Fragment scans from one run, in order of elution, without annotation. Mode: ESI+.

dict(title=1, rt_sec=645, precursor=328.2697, peaks=[
    (95.087, 86),
    (196.178, 43),
    (231.849, 49),
    (237.002, 81),
    (241.196, 58),
    (266.856, 53),
    (268.259, 75),
    (272.247, 83),
    (282.281, 71),
    (285.271, 60),
    (286.274, 62),
    (286.309, 83),
    (287.241, 100),
    (300.291, 60),
    (309.219, 58),
    (319.267, 78),
    (320.280, 99),
    (326.217, 65)
])

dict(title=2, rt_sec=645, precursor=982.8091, peaks=[
    (338.235, 24),
    (339.242, 20),
    (356.246, 20),
    (357.244, 9),
    (382.242, 6),
    (384.241, 86),
    (385.248, 30),
    (387.246, 7),
    (402.252, 6),
    (620.526, 8),
    (635.259, 6),
    (637.518, 41),
    (638.532, 7),
    (680.447, 6),
    (683.526, 100),
    (684.527, 45),
    (688.491, 9),
    (789.527, 6)
])

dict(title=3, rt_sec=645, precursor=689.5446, peaks=[
    (184.073, 6),
    (315.021, 4),
    (322.270, 100),
    (323.272, 27),
    (324.275, 5),
    (340.234, 5),
    (344.252, 6),
    (388.236, 6),
    (389.101, 4),
    (389.264, 8),
    (390.256, 11),
    (391.265, 5),
    (407.216, 6),
    (415.247, 4),
    (468.896, 4)
])

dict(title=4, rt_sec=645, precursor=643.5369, peaks=[
    (197.023, 16),
    (252.129, 13),
    (300.291, 14),
    (322.272, 42),
    (323.275, 20),
    (341.204, 25),
    (341.250, 18),
    (342.219, 18),
    (343.223, 33),
    (345.104, 19),
    (345.237, 22),
    (345.269, 18),
    (347.258, 14),
    (373.764, 17),
    (459.263, 14),
    (595.395, 14),
    (623.522, 100),
    (624.527, 30)
])

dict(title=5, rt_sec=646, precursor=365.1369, peaks=[
    (256.907, 13),
    (319.256, 20),
    (321.040, 12),
    (321.741, 17),
    (322.272, 100),
    (322.744, 13),
    (323.161, 11),
    (323.198, 25),
    (323.271, 12),
    (324.272, 12),
    (325.217, 21),
    (327.228, 27),
    (331.682, 13),
    (332.765, 13),
    (334.151, 13),
    (351.181, 11),
    (362.273, 24),
    (365.138, 45)
])

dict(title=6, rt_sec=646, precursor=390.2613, peaks=[
    (169.016, 11),
    (200.894, 12),
    (240.964, 13),
    (279.978, 12),
    (308.223, 11),
    (319.170, 17),
    (322.270, 100),
    (323.215, 12),
    (323.274, 39),
    (328.990, 12),
    (351.017, 11),
    (357.237, 16),
    (358.016, 16),
    (360.010, 22),
    (371.267, 24),
    (378.748, 12),
    (381.275, 14),
    (381.784, 13)
])

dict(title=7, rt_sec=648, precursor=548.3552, peaks=[
    (147.084, 13),
    (195.893, 15),
    (201.128, 13),
    (216.913, 12),
    (249.158, 13),
    (253.141, 12),
    (257.147, 12),
    (320.922, 13),
    (394.845, 11),
    (395.261, 14),
    (430.264, 12),
    (462.890, 13),
    (480.769, 12),
    (487.285, 11),
    (491.745, 16),
    (501.854, 14),
    (515.259, 12),
    (548.353, 100)
])

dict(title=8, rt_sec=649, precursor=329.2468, peaks=[
    (159.081, 5),
    (187.225, 6),
    (198.919, 7),
    (202.964, 5),
    (213.151, 5),
    (244.935, 6),
    (247.092, 6),
    (266.141, 5),
    (273.137, 5),
    (283.258, 7),
    (286.307, 9),
    (287.187, 6),
    (287.322, 14),
    (305.145, 5),
    (311.231, 6),
    (313.264, 6),
    (327.232, 51),
    (329.243, 100)
])

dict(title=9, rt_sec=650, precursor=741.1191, peaks=[
    (116.052, 13),
    (172.115, 100),
    (174.111, 9),
    (290.987, 9),
    (322.272, 10),
    (327.226, 11),
    (401.023, 64),
    (402.030, 15),
    (403.021, 37),
    (404.022, 16),
    (419.035, 9),
    (422.035, 11),
    (441.297, 12),
    (443.180, 13),
    (672.419, 9),
    (739.121, 74),
    (739.562, 13),
    (741.112, 66)
])

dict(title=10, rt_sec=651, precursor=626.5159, peaks=[
    (188.103, 11),
    (247.991, 9),
    (269.937, 9),
    (322.272, 69),
    (323.279, 18),
    (325.213, 18),
    (326.217, 20),
    (327.229, 88),
    (328.238, 15),
    (329.245, 100),
    (330.241, 12),
    (332.959, 9),
    (463.139, 8),
    (478.991, 9),
    (479.995, 10),
    (541.006, 12),
    (623.031, 68),
    (624.033, 22)
])

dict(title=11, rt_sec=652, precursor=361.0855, peaks=[
    (116.053, 31),
    (118.045, 10),
    (156.143, 10),
    (157.047, 9),
    (158.969, 11),
    (166.986, 9),
    (172.115, 100),
    (173.118, 12),
    (184.068, 13),
    (194.103, 10),
    (213.058, 13),
    (250.256, 11),
    (291.727, 15),
    (322.274, 26),
    (333.173, 9),
    (350.156, 13),
    (352.282, 10),
    (361.083, 39)
])

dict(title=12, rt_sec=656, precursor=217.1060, peaks=[
    (97.993, 15),
    (105.071, 13),
    (132.001, 13),
    (132.079, 10),
    (133.927, 11),
    (161.996, 7),
    (171.092, 13),
    (179.004, 14),
    (194.123, 17),
    (217.105, 100)
])

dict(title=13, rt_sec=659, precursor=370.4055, peaks=[
    (101.955, 15),
    (114.054, 12),
    (195.114, 17),
    (200.869, 14),
    (212.234, 12),
    (215.172, 16),
    (221.222, 16),
    (230.258, 14),
    (298.937, 14),
    (309.948, 14),
    (327.228, 36),
    (328.239, 13),
    (329.246, 52),
    (329.966, 14),
    (338.004, 13),
    (339.003, 13),
    (349.015, 18),
    (370.403, 100)
])

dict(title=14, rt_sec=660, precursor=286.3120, peaks=[
    (109.103, 8),
    (145.103, 11),
    (147.079, 6),
    (151.123, 8),
    (159.121, 6),
    (171.092, 7),
    (188.158, 6),
    (189.160, 6),
    (191.151, 6),
    (213.165, 9),
    (214.091, 6),
    (227.177, 6),
    (228.185, 6),
    (255.210, 6),
    (269.220, 10),
    (270.234, 13),
    (271.249, 6),
    (286.310, 100)
])

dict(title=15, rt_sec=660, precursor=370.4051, peaks=[
    (135.078, 14),
    (174.193, 12),
    (178.033, 12),
    (184.201, 20),
    (202.216, 12),
    (225.108, 12),
    (229.920, 14),
    (245.976, 13),
    (296.951, 13),
    (327.230, 18),
    (329.196, 12),
    (329.242, 27),
    (330.990, 15),
    (336.947, 15),
    (338.992, 18),
    (345.268, 13),
    (348.001, 12),
    (370.403, 100)
])

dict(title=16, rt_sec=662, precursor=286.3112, peaks=[
    (93.072, 5),
    (123.115, 5),
    (145.102, 6),
    (158.106, 5),
    (160.117, 5),
    (179.140, 6),
    (188.923, 5),
    (199.073, 5),
    (203.147, 5),
    (205.162, 6),
    (215.175, 5),
    (225.168, 6),
    (229.193, 7),
    (231.035, 7),
    (269.195, 6),
    (269.225, 10),
    (284.337, 7),
    (286.309, 100)
])

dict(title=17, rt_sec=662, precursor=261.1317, peaks=[
    (128.887, 5),
    (135.002, 10),
    (152.956, 7),
    (157.104, 8),
    (159.114, 7),
    (187.149, 10),
    (203.140, 9),
    (207.039, 10),
    (219.123, 11),
    (219.176, 8),
    (221.154, 13),
    (222.182, 12),
    (230.953, 5),
    (233.133, 8),
    (259.286, 5),
    (261.130, 100)
])

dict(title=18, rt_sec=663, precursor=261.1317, peaks=[
    (136.024, 7),
    (171.092, 7),
    (195.134, 6),
    (202.103, 7),
    (203.137, 12),
    (226.175, 5),
    (230.080, 8),
    (241.159, 5),
    (259.091, 5),
    (259.161, 7),
    (259.282, 23),
    (261.132, 100)
])

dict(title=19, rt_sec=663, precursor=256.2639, peaks=[
    (130.153, 6),
    (133.106, 7),
    (144.138, 14),
    (157.097, 7),
    (185.013, 8),
    (187.005, 6),
    (193.943, 6),
    (196.130, 9),
    (200.205, 12),
    (201.204, 10),
    (206.132, 12),
    (215.094, 9),
    (217.999, 14),
    (218.128, 6),
    (222.007, 7),
    (253.135, 10),
    (254.178, 14),
    (256.264, 100)
])

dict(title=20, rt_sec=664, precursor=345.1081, peaks=[
    (132.086, 3),
    (156.090, 3),
    (156.138, 25),
    (157.139, 4),
    (163.074, 4),
    (184.071, 14),
    (204.106, 4),
    (218.946, 3),
    (219.123, 4),
    (250.248, 5),
    (262.246, 4),
    (264.262, 3),
    (285.201, 3),
    (295.188, 4),
    (317.139, 3),
    (337.784, 3),
    (343.222, 7),
    (345.104, 100)
])

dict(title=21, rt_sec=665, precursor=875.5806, peaks=[
    (156.139, 14),
    (253.937, 6),
    (266.060, 6),
    (271.243, 5),
    (339.219, 5),
    (343.197, 6),
    (345.106, 100),
    (346.111, 23),
    (347.103, 13),
    (420.879, 6),
    (551.370, 6),
    (553.445, 13),
    (554.460, 6),
    (556.456, 6),
    (569.432, 5),
    (719.859, 5),
    (829.770, 6),
    (851.610, 5)
])

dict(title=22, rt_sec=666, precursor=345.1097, peaks=[
    (156.137, 25),
    (157.139, 2),
    (184.072, 1),
    (312.224, 1),
    (343.225, 1),
    (345.106, 100)
])

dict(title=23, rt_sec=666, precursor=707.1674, peaks=[
    (57.069, 10),
    (125.006, 9),
    (156.139, 51),
    (184.074, 44),
    (215.073, 9),
    (229.076, 9),
    (282.695, 10),
    (345.112, 24),
    (383.221, 11),
    (385.050, 11),
    (403.058, 30),
    (405.055, 15),
    (468.891, 10),
    (602.024, 10),
    (621.941, 8),
    (704.593, 19),
    (705.590, 29),
    (707.161, 100)
])

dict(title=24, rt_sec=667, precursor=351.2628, peaks=[
    (147.115, 14),
    (184.071, 43),
    (199.109, 10),
    (225.060, 13),
    (240.245, 10),
    (246.107, 10),
    (264.266, 17),
    (269.067, 10),
    (281.188, 9),
    (298.129, 10),
    (309.217, 25),
    (310.220, 15),
    (311.238, 16),
    (328.225, 9),
    (331.302, 10),
    (333.293, 10),
    (349.191, 31),
    (351.261, 100)
])

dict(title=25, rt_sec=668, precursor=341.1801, peaks=[
    (110.971, 10),
    (163.072, 12),
    (172.117, 12),
    (173.128, 11),
    (182.066, 11),
    (183.028, 13),
    (184.074, 11),
    (198.924, 17),
    (207.136, 11),
    (212.054, 11),
    (243.095, 11),
    (252.097, 12),
    (274.085, 14),
    (301.210, 11),
    (316.120, 12),
    (339.192, 15),
    (339.267, 11),
    (341.178, 100)
])

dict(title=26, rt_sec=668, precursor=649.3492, peaks=[
    (156.136, 16),
    (157.139, 7),
    (327.227, 13),
    (329.243, 8),
    (339.186, 5),
    (341.174, 6),
    (341.209, 5),
    (345.106, 100),
    (345.170, 10),
    (346.106, 12),
    (347.105, 12),
    (347.193, 34),
    (348.100, 6),
    (348.200, 9),
    (500.268, 5),
    (582.137, 5),
    (583.150, 6),
    (647.457, 5)
])

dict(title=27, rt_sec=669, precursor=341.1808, peaks=[
    (105.038, 9),
    (108.999, 9),
    (127.008, 10),
    (143.081, 10),
    (145.101, 18),
    (164.146, 9),
    (165.062, 10),
    (171.024, 10),
    (200.942, 9),
    (207.013, 12),
    (224.085, 11),
    (237.069, 9),
    (238.054, 9),
    (241.076, 9),
    (244.076, 10),
    (301.205, 9),
    (339.238, 16),
    (341.178, 100)
])

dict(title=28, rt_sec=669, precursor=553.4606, peaks=[
    (123.115, 12),
    (163.955, 11),
    (184.073, 12),
    (203.103, 15),
    (328.251, 13),
    (339.667, 12),
    (390.000, 11),
    (395.744, 14),
    (402.076, 11),
    (426.316, 25),
    (442.955, 16),
    (514.135, 11),
    (528.329, 12),
    (532.564, 12),
    (549.315, 12),
    (550.344, 12),
    (551.407, 11),
    (553.456, 100)
])

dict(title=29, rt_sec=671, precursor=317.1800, peaks=[
    (101.010, 13),
    (105.073, 13),
    (110.975, 22),
    (119.014, 18),
    (123.018, 14),
    (123.119, 17),
    (201.114, 14),
    (204.174, 14),
    (227.177, 12),
    (243.213, 12),
    (257.102, 13),
    (271.180, 12),
    (279.233, 12),
    (297.276, 14),
    (298.287, 15),
    (315.223, 21),
    (315.300, 18),
    (317.177, 100)
])

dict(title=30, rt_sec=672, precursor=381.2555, peaks=[
    (93.072, 9),
    (219.205, 9),
    (253.176, 9),
    (311.193, 9),
    (317.183, 8),
    (320.259, 14),
    (321.093, 9),
    (323.203, 15),
    (324.201, 11),
    (329.153, 8),
    (331.189, 9),
    (333.133, 9),
    (335.186, 13),
    (337.162, 9),
    (357.203, 8),
    (370.677, 11),
    (379.285, 33),
    (381.252, 100)
])

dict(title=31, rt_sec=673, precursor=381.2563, peaks=[
    (126.058, 11),
    (141.074, 10),
    (156.135, 10),
    (172.114, 11),
    (281.893, 10),
    (317.180, 11),
    (319.238, 10),
    (322.111, 11),
    (331.207, 10),
    (341.208, 24),
    (341.253, 10),
    (343.228, 13),
    (369.020, 10),
    (378.736, 11),
    (379.222, 23),
    (379.246, 11),
    (379.292, 33),
    (381.255, 100)
])

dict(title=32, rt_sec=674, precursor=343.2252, peaks=[
    (105.036, 6),
    (159.121, 5),
    (165.083, 6),
    (169.016, 5),
    (184.073, 13),
    (184.991, 5),
    (250.254, 10),
    (251.251, 5),
    (256.260, 11),
    (285.211, 6),
    (290.695, 5),
    (300.167, 5),
    (301.029, 5),
    (303.233, 5),
    (315.798, 7),
    (336.144, 5),
    (341.250, 5),
    (343.223, 100)
])

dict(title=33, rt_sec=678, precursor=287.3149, peaks=[
    (119.090, 31),
    (121.101, 31),
    (161.094, 43),
    (162.102, 31),
    (173.889, 32),
    (185.124, 39),
    (185.143, 34),
    (187.149, 35),
    (189.132, 32),
    (217.155, 33),
    (227.188, 33),
    (228.191, 42),
    (229.190, 31),
    (230.074, 33),
    (268.304, 34),
    (269.192, 30),
    (269.222, 30),
    (287.314, 100)
])

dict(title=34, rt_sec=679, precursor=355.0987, peaks=[
    (156.138, 100),
    (157.140, 10),
    (285.174, 5),
    (336.303, 4),
    (355.097, 32)
])

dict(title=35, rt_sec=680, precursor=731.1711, peaks=[
    (184.073, 6),
    (377.078, 100),
    (378.081, 22),
    (379.073, 14),
    (417.276, 9),
    (421.339, 4)
])

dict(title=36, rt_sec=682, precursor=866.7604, peaks=[
    (134.997, 7),
    (266.056, 6),
    (315.010, 7),
    (336.286, 95),
    (337.291, 27),
    (338.299, 6),
    (377.075, 12),
    (419.280, 6),
    (436.379, 7),
    (442.135, 7),
    (528.475, 7),
    (544.530, 7),
    (553.454, 100),
    (554.461, 46),
    (569.854, 7),
    (708.991, 6),
    (863.428, 6),
    (863.908, 6)
])

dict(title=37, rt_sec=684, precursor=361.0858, peaks=[
    (116.052, 18),
    (172.115, 100),
    (173.118, 8),
    (174.114, 10),
    (181.087, 4),
    (184.073, 4),
    (254.267, 4),
    (270.247, 4),
    (361.083, 10)
])

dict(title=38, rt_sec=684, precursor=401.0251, peaks=[
    (116.052, 12),
    (163.145, 14),
    (172.115, 55),
    (209.091, 13),
    (259.155, 12),
    (279.289, 12),
    (287.059, 12),
    (311.291, 12),
    (349.188, 12),
    (350.346, 12),
    (356.794, 15),
    (358.996, 14),
    (361.086, 100),
    (365.290, 13),
    (376.266, 14),
    (377.997, 14),
    (378.276, 12),
    (399.222, 22)
])

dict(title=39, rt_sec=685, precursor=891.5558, peaks=[
    (116.052, 10),
    (172.115, 62),
    (203.049, 9),
    (361.082, 100),
    (362.094, 14),
    (363.077, 20),
    (373.260, 9),
    (452.227, 8),
    (532.836, 8),
    (553.458, 44),
    (554.458, 32),
    (555.467, 8),
    (556.497, 9),
    (577.309, 8),
    (702.921, 11),
    (713.843, 8),
    (840.980, 9),
    (887.518, 9)
])

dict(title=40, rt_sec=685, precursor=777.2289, peaks=[
    (116.052, 50),
    (124.997, 10),
    (140.142, 11),
    (172.114, 51),
    (184.074, 10),
    (285.025, 19),
    (307.193, 9),
    (366.276, 10),
    (408.812, 10),
    (439.130, 100),
    (440.134, 28),
    (440.346, 10),
    (440.951, 10),
    (441.031, 21),
    (441.127, 57),
    (442.130, 15),
    (711.541, 10),
    (774.533, 11)
])

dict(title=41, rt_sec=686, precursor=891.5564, peaks=[
    (116.051, 11),
    (172.114, 67),
    (174.112, 23),
    (185.099, 11),
    (361.082, 100),
    (362.086, 18),
    (363.082, 14),
    (405.194, 12),
    (553.459, 45),
    (554.462, 18),
    (555.420, 12),
    (555.464, 17),
    (556.179, 12),
    (556.475, 11),
    (776.545, 11),
    (799.545, 10),
    (823.652, 12),
    (825.664, 10)
])

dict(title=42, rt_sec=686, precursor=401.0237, peaks=[
    (172.115, 95),
    (173.118, 20),
    (174.108, 11),
    (180.964, 9),
    (184.074, 27),
    (198.958, 9),
    (204.086, 11),
    (247.108, 9),
    (273.927, 11),
    (359.230, 9),
    (359.992, 12),
    (361.080, 100),
    (362.083, 12),
    (366.996, 11),
    (378.012, 18),
    (381.254, 14),
    (383.297, 10),
    (387.277, 11)
])

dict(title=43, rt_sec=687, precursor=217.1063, peaks=[
    (127.037, 10),
    (141.024, 5),
    (155.092, 10),
    (159.116, 9),
    (173.089, 11),
    (182.095, 8),
    (186.127, 4),
    (186.891, 4),
    (186.915, 4),
    (187.209, 6),
    (203.114, 8),
    (205.113, 7),
    (217.105, 100)
])

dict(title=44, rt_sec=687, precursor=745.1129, peaks=[
    (116.051, 31),
    (117.060, 5),
    (118.047, 12),
    (172.116, 100),
    (173.117, 14),
    (174.115, 7),
    (401.021, 8),
    (402.022, 11),
    (403.021, 67),
    (404.025, 7),
    (404.351, 7),
    (405.020, 27),
    (421.031, 6),
    (741.111, 37),
    (742.115, 17),
    (743.110, 30),
    (743.550, 6),
    (745.117, 7)
])

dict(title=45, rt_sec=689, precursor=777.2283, peaks=[
    (116.053, 29),
    (118.048, 8),
    (140.142, 12),
    (172.114, 55),
    (173.116, 9),
    (184.069, 11),
    (220.034, 8),
    (285.025, 13),
    (286.035, 14),
    (323.233, 8),
    (367.235, 23),
    (382.054, 12),
    (439.132, 100),
    (440.133, 32),
    (441.130, 58),
    (442.130, 16),
    (443.128, 11),
    (592.538, 8)
])

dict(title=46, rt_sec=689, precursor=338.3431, peaks=[
    (116.053, 43),
    (117.054, 9),
    (118.050, 10),
    (150.129, 10),
    (172.115, 100),
    (173.118, 23),
    (215.015, 11),
    (236.233, 8),
    (250.256, 9),
    (264.280, 11),
    (282.267, 8),
    (291.082, 9),
    (291.180, 10),
    (293.143, 9),
    (293.173, 10),
    (296.036, 9),
    (304.301, 9),
    (317.144, 9)
])

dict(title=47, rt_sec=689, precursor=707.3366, peaks=[
    (156.139, 5),
    (172.116, 12),
    (184.072, 10),
    (367.237, 100),
    (368.240, 21),
    (369.238, 7),
    (705.581, 6)
])

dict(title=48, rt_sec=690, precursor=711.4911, peaks=[
    (116.052, 8),
    (156.136, 10),
    (172.115, 10),
    (367.237, 100),
    (368.240, 26),
    (369.241, 11),
    (377.059, 5),
    (709.133, 5),
    (711.485, 7)
])

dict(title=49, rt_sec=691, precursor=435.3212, peaks=[
    (95.091, 6),
    (148.958, 5),
    (184.075, 9),
    (188.041, 6),
    (203.021, 5),
    (240.033, 6),
    (257.223, 6),
    (265.136, 5),
    (268.073, 6),
    (282.280, 11),
    (308.133, 8),
    (311.179, 9),
    (335.145, 6),
    (367.238, 7),
    (382.207, 7),
    (419.288, 7),
    (421.369, 5),
    (435.318, 100)
])

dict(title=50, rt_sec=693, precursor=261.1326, peaks=[
    (117.933, 11),
    (138.927, 9),
    (161.017, 10),
    (179.932, 13),
    (197.107, 9),
    (199.129, 11),
    (217.077, 8),
    (222.082, 14),
    (222.185, 9),
    (236.084, 8),
    (248.110, 13),
    (251.286, 10),
    (256.981, 12),
    (259.116, 10),
    (259.165, 10),
    (259.209, 7),
    (259.278, 15),
    (261.131, 100)
])

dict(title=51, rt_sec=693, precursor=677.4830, peaks=[
    (160.124, 13),
    (172.117, 20),
    (184.074, 12),
    (273.170, 11),
    (293.182, 11),
    (329.204, 11),
    (332.139, 11),
    (338.289, 11),
    (358.344, 14),
    (435.324, 12),
    (494.551, 10),
    (535.508, 25),
    (536.512, 16),
    (537.505, 16),
    (626.103, 10),
    (659.635, 10),
    (675.540, 11),
    (677.479, 100)
])

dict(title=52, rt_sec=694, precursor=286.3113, peaks=[
    (109.103, 10),
    (128.078, 10),
    (129.073, 11),
    (135.079, 9),
    (137.145, 9),
    (138.943, 11),
    (161.128, 9),
    (163.115, 9),
    (200.203, 9),
    (211.108, 8),
    (211.145, 9),
    (217.155, 10),
    (245.184, 10),
    (265.155, 9),
    (268.215, 9),
    (269.231, 14),
    (270.228, 9),
    (286.310, 100)
])

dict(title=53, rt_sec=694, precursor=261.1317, peaks=[
    (135.000, 8),
    (162.003, 8),
    (191.054, 6),
    (191.112, 11),
    (204.140, 5),
    (219.108, 9),
    (221.139, 6),
    (222.184, 9),
    (226.807, 9),
    (237.143, 7),
    (247.086, 11),
    (258.809, 5),
    (259.091, 7),
    (259.204, 6),
    (259.235, 9),
    (259.280, 7),
    (261.129, 100)
])

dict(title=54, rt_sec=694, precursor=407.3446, peaks=[
    (98.977, 9),
    (118.050, 10),
    (119.088, 9),
    (125.000, 11),
    (125.066, 10),
    (182.192, 9),
    (184.073, 100),
    (264.268, 18),
    (265.273, 20),
    (314.244, 10),
    (318.091, 9),
    (364.260, 17),
    (364.760, 10),
    (367.973, 10),
    (373.264, 10),
    (395.764, 11),
    (398.345, 11),
    (407.341, 68)
])

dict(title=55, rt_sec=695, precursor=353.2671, peaks=[
    (99.066, 12),
    (99.985, 11),
    (125.004, 13),
    (135.118, 14),
    (139.117, 12),
    (234.186, 14),
    (259.120, 13),
    (265.106, 11),
    (265.975, 11),
    (271.253, 11),
    (313.284, 19),
    (319.750, 12),
    (322.750, 12),
    (331.304, 16),
    (335.296, 26),
    (338.373, 12),
    (343.286, 12),
    (353.263, 100)
])

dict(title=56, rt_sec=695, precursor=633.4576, peaks=[
    (240.156, 10),
    (285.086, 10),
    (304.263, 11),
    (315.158, 15),
    (327.219, 10),
    (329.246, 13),
    (330.242, 10),
    (343.227, 15),
    (361.077, 11),
    (373.110, 10),
    (404.810, 11),
    (549.758, 10),
    (586.392, 10),
    (607.930, 12),
    (608.382, 14),
    (610.470, 10),
    (630.540, 12),
    (633.454, 100)
])

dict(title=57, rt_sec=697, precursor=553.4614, peaks=[
    (149.092, 8),
    (150.124, 7),
    (184.077, 11),
    (271.253, 10),
    (285.100, 7),
    (309.927, 7),
    (310.933, 9),
    (324.218, 7),
    (330.899, 6),
    (370.225, 8),
    (426.331, 8),
    (467.367, 7),
    (477.298, 7),
    (515.357, 6),
    (528.370, 8),
    (538.455, 7),
    (551.341, 7),
    (553.456, 100)
])

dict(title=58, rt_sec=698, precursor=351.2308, peaks=[
    (92.917, 4),
    (109.100, 4),
    (111.081, 4),
    (185.051, 4),
    (185.088, 5),
    (191.035, 4),
    (209.129, 4),
    (231.068, 4),
    (274.896, 4),
    (309.224, 10),
    (310.221, 7),
    (313.211, 5),
    (318.236, 5),
    (335.295, 6),
    (336.308, 6),
    (337.309, 4),
    (349.182, 7),
    (351.229, 100)
])

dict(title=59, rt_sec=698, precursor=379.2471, peaks=[
    (172.117, 14),
    (173.128, 6),
    (178.044, 6),
    (189.972, 7),
    (196.066, 6),
    (209.198, 6),
    (224.064, 6),
    (303.188, 7),
    (329.250, 6),
    (345.675, 6),
    (347.253, 7),
    (367.199, 9),
    (370.191, 7),
    (376.107, 6),
    (377.229, 16),
    (377.312, 10),
    (377.378, 7),
    (379.245, 100)
])

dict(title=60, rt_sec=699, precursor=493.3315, peaks=[
    (172.114, 16),
    (181.087, 14),
    (209.103, 14),
    (270.313, 19),
    (282.137, 15),
    (282.277, 21),
    (285.187, 16),
    (350.204, 15),
    (377.189, 18),
    (425.275, 18),
    (433.146, 18),
    (448.282, 14),
    (465.296, 17),
    (475.310, 25),
    (477.329, 15),
    (490.320, 17),
    (491.316, 63),
    (493.326, 100)
])

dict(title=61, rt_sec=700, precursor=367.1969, peaks=[
    (105.072, 17),
    (135.119, 17),
    (147.118, 15),
    (149.085, 12),
    (161.130, 30),
    (175.150, 25),
    (197.012, 12),
    (203.181, 13),
    (209.044, 13),
    (243.208, 20),
    (273.249, 14),
    (309.218, 23),
    (311.144, 16),
    (327.230, 24),
    (329.243, 35),
    (365.136, 41),
    (365.321, 18),
    (367.192, 100)
])

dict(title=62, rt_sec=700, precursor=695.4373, peaks=[
    (118.045, 7),
    (150.127, 8),
    (172.112, 16),
    (174.109, 7),
    (184.074, 10),
    (185.078, 8),
    (328.197, 8),
    (367.193, 100),
    (368.194, 26),
    (369.201, 12),
    (373.199, 7),
    (373.241, 7),
    (406.883, 7),
    (440.139, 10),
    (493.339, 8),
    (649.117, 7),
    (679.461, 7),
    (692.458, 7)
])

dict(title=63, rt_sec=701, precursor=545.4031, peaks=[
    (157.107, 10),
    (186.089, 10),
    (192.046, 11),
    (211.145, 8),
    (245.097, 12),
    (287.028, 10),
    (287.970, 10),
    (311.196, 13),
    (326.084, 12),
    (372.376, 11),
    (405.755, 12),
    (477.167, 11),
    (478.115, 9),
    (488.388, 9),
    (496.296, 9),
    (509.255, 9),
    (541.072, 9),
    (545.401, 100)
])

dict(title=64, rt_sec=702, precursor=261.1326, peaks=[
    (95.083, 9),
    (159.111, 5),
    (171.115, 6),
    (172.119, 5),
    (178.100, 5),
    (180.891, 10),
    (183.079, 9),
    (199.143, 7),
    (203.137, 8),
    (205.156, 7),
    (219.179, 5),
    (221.166, 5),
    (233.227, 12),
    (254.124, 7),
    (258.284, 6),
    (259.204, 39),
    (259.278, 9),
    (261.130, 100)
])

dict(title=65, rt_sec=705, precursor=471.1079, peaks=[
    (116.051, 13),
    (135.004, 18),
    (147.120, 15),
    (150.126, 15),
    (172.117, 41),
    (189.161, 13),
    (211.154, 18),
    (317.207, 15),
    (328.864, 17),
    (337.283, 13),
    (352.237, 14),
    (393.317, 13),
    (399.108, 15),
    (426.323, 16),
    (429.142, 14),
    (432.166, 16),
    (436.325, 14),
    (471.102, 100)
])

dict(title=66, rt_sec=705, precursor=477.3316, peaks=[
    (107.048, 15),
    (131.086, 13),
    (135.002, 15),
    (135.122, 14),
    (150.061, 15),
    (167.072, 23),
    (172.114, 17),
    (202.131, 14),
    (206.111, 14),
    (413.117, 15),
    (420.361, 14),
    (438.333, 18),
    (439.129, 100),
    (453.294, 13),
    (460.329, 15),
    (475.328, 33),
    (475.408, 13),
    (477.328, 49)
])

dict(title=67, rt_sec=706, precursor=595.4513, peaks=[
    (151.079, 8),
    (181.162, 6),
    (191.991, 6),
    (207.176, 7),
    (221.024, 7),
    (233.191, 6),
    (245.194, 7),
    (276.102, 7),
    (309.217, 100),
    (310.220, 14),
    (327.228, 24),
    (328.237, 16),
    (359.290, 8),
    (552.117, 7),
    (579.510, 9),
    (580.521, 9),
    (592.368, 7),
    (593.412, 7)
])

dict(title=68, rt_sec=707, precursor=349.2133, peaks=[
    (95.083, 4),
    (161.991, 4),
    (172.114, 4),
    (174.104, 4),
    (203.180, 4),
    (224.207, 5),
    (259.068, 4),
    (308.156, 3),
    (309.219, 54),
    (310.222, 18),
    (312.222, 4),
    (315.208, 4),
    (327.228, 19),
    (328.233, 4),
    (346.279, 3),
    (347.184, 4),
    (347.220, 4),
    (349.211, 100)
])

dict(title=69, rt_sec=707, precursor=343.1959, peaks=[
    (107.085, 9),
    (108.087, 9),
    (153.123, 9),
    (163.214, 9),
    (165.060, 9),
    (169.018, 12),
    (173.063, 9),
    (175.082, 10),
    (177.020, 10),
    (221.156, 16),
    (233.169, 11),
    (241.076, 12),
    (268.099, 9),
    (287.227, 10),
    (322.782, 11),
    (324.723, 9),
    (341.250, 9),
    (343.192, 100)
])

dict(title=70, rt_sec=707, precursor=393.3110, peaks=[
    (112.038, 1),
    (121.107, 1),
    (149.026, 1),
    (226.178, 1),
    (226.216, 15),
    (227.143, 1),
    (227.219, 3),
    (239.127, 1),
    (282.278, 4),
    (296.194, 1),
    (331.193, 1),
    (333.947, 1),
    (347.188, 1),
    (355.269, 1),
    (357.158, 1),
    (373.964, 1),
    (391.331, 1),
    (393.308, 100)
])

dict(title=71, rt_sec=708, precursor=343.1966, peaks=[
    (107.086, 22),
    (150.107, 15),
    (152.140, 12),
    (163.078, 15),
    (166.013, 14),
    (175.155, 15),
    (177.121, 14),
    (183.031, 18),
    (193.062, 16),
    (193.090, 14),
    (247.105, 12),
    (259.251, 12),
    (261.084, 14),
    (299.236, 14),
    (300.153, 13),
    (305.246, 24),
    (341.248, 20),
    (343.193, 100)
])

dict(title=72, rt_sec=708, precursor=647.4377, peaks=[
    (150.127, 8),
    (171.024, 9),
    (175.101, 8),
    (200.158, 8),
    (223.142, 9),
    (327.239, 8),
    (341.242, 10),
    (343.194, 100),
    (344.199, 39),
    (347.192, 8),
    (349.212, 10),
    (361.204, 34),
    (362.205, 20),
    (363.213, 14),
    (566.861, 9),
    (644.011, 18),
    (645.056, 10),
    (645.376, 10)
])

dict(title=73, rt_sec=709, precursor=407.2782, peaks=[
    (105.069, 9),
    (123.115, 12),
    (181.098, 9),
    (184.076, 17),
    (191.178, 9),
    (193.046, 10),
    (235.073, 9),
    (246.092, 12),
    (264.282, 10),
    (268.291, 10),
    (281.183, 10),
    (282.174, 11),
    (307.127, 9),
    (349.210, 9),
    (367.214, 8),
    (405.264, 9),
    (405.349, 9),
    (407.277, 100)
])

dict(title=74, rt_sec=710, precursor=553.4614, peaks=[
    (200.167, 3),
    (217.200, 3),
    (233.078, 3),
    (317.207, 3),
    (318.108, 4),
    (318.296, 3),
    (319.089, 3),
    (358.242, 3),
    (369.337, 3),
    (412.320, 4),
    (469.452, 3),
    (501.185, 3),
    (511.334, 3),
    (520.654, 4),
    (551.169, 3),
    (551.391, 3),
    (551.449, 4),
    (553.458, 100)
])

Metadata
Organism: Streptococcus infantis
MS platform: maXis
Preparation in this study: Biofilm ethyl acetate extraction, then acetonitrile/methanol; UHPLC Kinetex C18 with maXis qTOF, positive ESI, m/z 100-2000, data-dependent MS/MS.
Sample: material: biofilm extract
Data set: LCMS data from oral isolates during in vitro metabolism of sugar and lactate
